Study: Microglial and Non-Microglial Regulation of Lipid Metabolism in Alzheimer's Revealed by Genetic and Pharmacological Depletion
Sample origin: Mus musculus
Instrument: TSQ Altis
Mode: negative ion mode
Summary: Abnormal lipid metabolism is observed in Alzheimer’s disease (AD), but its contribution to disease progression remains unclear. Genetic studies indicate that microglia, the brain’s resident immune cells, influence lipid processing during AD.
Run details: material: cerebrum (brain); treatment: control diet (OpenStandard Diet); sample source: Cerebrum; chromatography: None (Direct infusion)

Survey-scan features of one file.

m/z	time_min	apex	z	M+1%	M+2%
601.4	0.88	6.4e4	-	-	-
635.8	0.88	5.4e4	-	-	-
665.1	0.88	5.1e4	-	-	-
981.0	0.88	3.9e4	-	-	-
705.5	0.88	3.5e4	-	-	-
918.5	0.88	3.3e4	-	-	-
929.7	0.88	2.8e4	-	-	-
869.1	0.88	2.6e4	-	-	-
727.4	0.90	9.9e4	-	-	-
666.5	0.90	4.9e4	-	-	-
677.7	0.90	3.6e4	-	-	-
667.5	0.90	3.6e4	-	-	-
932.0	0.90	2.7e4	-	-	-
807.8	0.91	5.1e4	-	-	-
970.0	0.91	2.9e4	-	-	-
981.6	0.91	2.5e4	-	-	-
938.1	0.91	1.8e4	-	-	-
913.2	0.92	3.8e4	-	-	-
787.3	0.92	3.5e4	-	-	-
995.9	0.92	2.8e4	1	67	-
665.6	0.94	5.6e4	-	-	-
847.6	0.94	4.9e4	-	-	-
714.3	0.94	4.8e4	-	-	-
872.1	0.94	3.7e4	-	-	-
711.8	0.94	3.7e4	-	-	-
990.5	0.95	3.6e4	-	-	-
616.3	0.95	2.7e4	-	-	-
643.7	0.96	5.6e4	-	-	-
697.9	0.96	4.5e4	-	-	-
982.8	0.98	3.9e4	-	-	-
